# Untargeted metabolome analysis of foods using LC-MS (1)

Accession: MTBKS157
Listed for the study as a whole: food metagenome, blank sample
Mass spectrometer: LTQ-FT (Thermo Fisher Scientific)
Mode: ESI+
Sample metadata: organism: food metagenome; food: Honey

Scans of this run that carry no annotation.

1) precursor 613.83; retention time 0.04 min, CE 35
533.512 <100>

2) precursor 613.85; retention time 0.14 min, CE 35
610.795 <100>

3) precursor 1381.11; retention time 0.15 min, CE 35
852.579 <100>
1316.170 <36>
1366.964 <22>

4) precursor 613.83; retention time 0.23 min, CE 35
287.184 <100>

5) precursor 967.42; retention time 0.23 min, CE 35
881.757 <100>

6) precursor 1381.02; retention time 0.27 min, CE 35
931.080 <100>
919.141 <55>

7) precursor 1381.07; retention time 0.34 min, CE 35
1170.645 <100>
440.684 <46>
1212.061 <18>

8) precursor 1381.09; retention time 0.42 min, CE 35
649.501 <100>
940.673 <11>

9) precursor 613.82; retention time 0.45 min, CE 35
330.987 <100>

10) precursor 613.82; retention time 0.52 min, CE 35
533.980 <100>

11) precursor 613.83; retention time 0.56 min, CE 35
600.670 <100>
237.642 <89>

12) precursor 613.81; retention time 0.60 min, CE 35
182.042 <100>

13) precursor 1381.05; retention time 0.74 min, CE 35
1061.149 <100>
1163.290 <16>
963.681 <15>

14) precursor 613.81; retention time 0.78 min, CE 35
155.168 <100>

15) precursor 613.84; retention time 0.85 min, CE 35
411.079 <100>

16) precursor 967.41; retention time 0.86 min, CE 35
549.756 <100>

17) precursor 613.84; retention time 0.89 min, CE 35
388.247 <100>

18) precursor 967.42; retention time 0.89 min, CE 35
737.336 <100>

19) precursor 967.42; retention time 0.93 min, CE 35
299.397 <100>

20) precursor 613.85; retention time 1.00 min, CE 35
479.915 <100>

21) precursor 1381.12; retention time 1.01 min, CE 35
441.720 <100>
412.866 <83>
838.290 <66>

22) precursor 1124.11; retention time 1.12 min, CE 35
1048.041 <100>

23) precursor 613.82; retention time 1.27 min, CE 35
451.075 <100>

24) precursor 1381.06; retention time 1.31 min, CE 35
478.053 <100>
889.872 <28>

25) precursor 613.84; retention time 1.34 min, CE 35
254.204 <100>

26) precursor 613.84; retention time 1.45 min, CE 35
304.148 <100>

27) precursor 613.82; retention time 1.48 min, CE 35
577.746 <100>
208.165 <49>

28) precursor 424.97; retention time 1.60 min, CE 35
291.822 <100>

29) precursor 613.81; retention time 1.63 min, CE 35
358.610 <100>
592.683 <86>

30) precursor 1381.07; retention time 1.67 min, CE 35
625.117 <100>
572.756 <24>

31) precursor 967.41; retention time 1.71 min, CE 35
573.840 <100>

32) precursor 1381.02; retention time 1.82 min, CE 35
676.675 <100>

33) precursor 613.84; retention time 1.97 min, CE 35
323.428 <100>

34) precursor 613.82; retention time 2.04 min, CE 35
534.480 <100>
466.882 <33>

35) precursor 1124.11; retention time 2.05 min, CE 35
1118.904 <100>

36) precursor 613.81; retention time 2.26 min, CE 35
373.637 <100>

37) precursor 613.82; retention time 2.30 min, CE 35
411.340 <100>

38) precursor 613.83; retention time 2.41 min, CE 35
524.673 <100>

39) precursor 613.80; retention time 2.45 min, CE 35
419.799 <100>

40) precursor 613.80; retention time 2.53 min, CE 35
596.721 <100>

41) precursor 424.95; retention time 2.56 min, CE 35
117.046 <100>

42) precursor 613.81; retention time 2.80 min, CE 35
332.844 <100>
195.617 <40>

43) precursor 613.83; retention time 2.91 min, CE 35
397.259 <100>
605.666 <29>

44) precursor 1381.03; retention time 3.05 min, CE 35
468.324 <100>
926.933 <96>

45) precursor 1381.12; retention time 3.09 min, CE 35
713.380 <100>

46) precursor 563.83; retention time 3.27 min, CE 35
413.529 <100>
253.047 <27>

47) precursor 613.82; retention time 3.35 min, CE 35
603.727 <100>

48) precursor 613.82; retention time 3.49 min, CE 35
494.709 <100>

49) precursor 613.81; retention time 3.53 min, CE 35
512.878 <100>

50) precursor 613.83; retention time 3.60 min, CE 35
375.957 <100>

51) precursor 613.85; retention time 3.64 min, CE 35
482.796 <100>

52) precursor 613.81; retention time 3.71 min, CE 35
344.470 <100>

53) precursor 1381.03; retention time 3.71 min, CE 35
620.540 <100>
1087.721 <37>

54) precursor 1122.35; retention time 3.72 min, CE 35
384.300 <100>

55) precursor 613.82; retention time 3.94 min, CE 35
389.151 <100>
558.963 <37>

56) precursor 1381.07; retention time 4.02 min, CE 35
838.182 <100>

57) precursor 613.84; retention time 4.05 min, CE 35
593.897 <100>
468.618 <39>

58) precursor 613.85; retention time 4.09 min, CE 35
234.609 <100>

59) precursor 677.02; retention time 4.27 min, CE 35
553.437 <100>

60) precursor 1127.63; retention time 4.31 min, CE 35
660.358 <100>

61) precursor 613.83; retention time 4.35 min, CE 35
442.057 <100>

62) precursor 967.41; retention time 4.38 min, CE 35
548.049 <100>

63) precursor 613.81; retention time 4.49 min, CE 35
231.307 <100>

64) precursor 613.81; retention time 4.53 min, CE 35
338.927 <100>

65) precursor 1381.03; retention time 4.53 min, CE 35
581.875 <100>

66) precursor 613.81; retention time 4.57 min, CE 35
312.236 <100>
533.816 <46>

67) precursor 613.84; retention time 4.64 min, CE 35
228.801 <100>

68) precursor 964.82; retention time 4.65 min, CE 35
627.149 <100>

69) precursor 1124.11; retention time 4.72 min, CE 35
736.717 <100>
1042.714 <57>

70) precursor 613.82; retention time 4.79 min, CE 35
412.540 <100>

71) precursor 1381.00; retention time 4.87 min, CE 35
1084.885 <100>
677.807 <99>
1301.598 <46>
823.948 <28>

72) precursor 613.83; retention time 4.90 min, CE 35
204.472 <100>

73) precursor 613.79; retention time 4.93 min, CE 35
294.983 <100>
319.752 <53>

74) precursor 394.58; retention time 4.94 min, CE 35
252.297 <100>
121.888 <92>

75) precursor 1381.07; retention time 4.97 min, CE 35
1346.414 <100>
535.924 <93>

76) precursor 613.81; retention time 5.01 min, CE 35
340.798 <100>
193.713 <19>

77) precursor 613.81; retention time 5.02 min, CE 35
567.399 <100>
585.345 <62>
584.010 <44>
596.315 <43>
467.040 <38>
591.013 <34>
578.146 <32>
336.700 <29>
544.005 <27>
523.507 <26>

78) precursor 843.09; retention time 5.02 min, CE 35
697.067 <100>
697.970 <75>
662.587 <38>
806.273 <33>
753.619 <31>
723.297 <30>
529.723 <22>

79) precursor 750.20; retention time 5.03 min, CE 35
676.634 <100>
621.236 <59>
505.779 <57>
458.347 <52>
670.033 <47>
720.371 <37>
675.362 <35>
480.499 <34>
726.862 <32>
689.576 <25>

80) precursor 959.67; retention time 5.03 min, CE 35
710.435 <100>
815.695 <59>
913.197 <53>
402.791 <28>
319.832 <14>
282.820 <11>

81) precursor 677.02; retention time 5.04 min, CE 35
592.718 <100>
627.173 <97>
630.732 <91>
617.639 <84>
653.799 <76>
532.125 <70>
524.104 <68>
533.118 <68>
633.257 <62>
527.140 <56>

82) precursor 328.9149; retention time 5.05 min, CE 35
287.829 <100>
252.838 <8>
319.351 <8>
305.675 <7>
313.178 <5>
308.026 <5>

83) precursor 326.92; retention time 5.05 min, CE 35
285.902 <100>
270.061 <62>
251.032 <37>
215.018 <26>
269.118 <21>
303.707 <20>
282.912 <10>
314.974 <8>
284.834 <8>
271.313 <8>

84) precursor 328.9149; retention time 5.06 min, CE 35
321.271 <100>
234.186 <71>
286.981 <49>
288.755 <42>
187.069 <35>
220.209 <29>
220.961 <28>
309.301 <27>
312.925 <21>
102.007 <18>

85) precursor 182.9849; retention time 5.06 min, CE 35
141.917 <100>

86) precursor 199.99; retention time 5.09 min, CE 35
158.943 <100>

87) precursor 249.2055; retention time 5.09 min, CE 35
172.940 <100>
114.949 <34>
203.051 <28>
208.935 <14>
230.843 <12>
174.844 <11>
220.852 <9>

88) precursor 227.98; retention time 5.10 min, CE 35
186.956 <100>

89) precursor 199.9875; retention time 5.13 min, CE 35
158.835 <100>

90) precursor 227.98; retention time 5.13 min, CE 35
186.839 <100>

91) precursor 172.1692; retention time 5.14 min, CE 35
130.902 <100>
154.069 <29>

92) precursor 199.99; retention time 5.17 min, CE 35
158.874 <100>

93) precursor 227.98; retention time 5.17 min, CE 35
186.921 <100>

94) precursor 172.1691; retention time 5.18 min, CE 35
130.905 <100>
154.071 <26>
148.808 <6>

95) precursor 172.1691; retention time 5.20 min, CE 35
130.857 <100>
153.992 <22>

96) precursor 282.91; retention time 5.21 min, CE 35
241.901 <100>
265.160 <8>
247.311 <4>

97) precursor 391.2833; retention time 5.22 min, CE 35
149.015 <100>
149.976 <40>
280.105 <26>
168.026 <22>
166.997 <19>
343.303 <15>
274.997 <12>
279.218 <12>
368.707 <10>
347.805 <7>

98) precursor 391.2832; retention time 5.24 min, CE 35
148.937 <100>
279.253 <89>
167.026 <68>
150.024 <57>
280.056 <38>
351.000 <24>
167.812 <22>
362.988 <11>
252.069 <10>
321.231 <10>

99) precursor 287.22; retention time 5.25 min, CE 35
245.824 <100>
223.020 <7>
198.983 <7>
246.806 <5>

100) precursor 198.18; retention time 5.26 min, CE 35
156.981 <100>
96.968 <19>
128.160 <14>
107.095 <12>
121.062 <12>
82.980 <12>
179.829 <7>
78.953 <7>
111.053 <6>
114.031 <6>
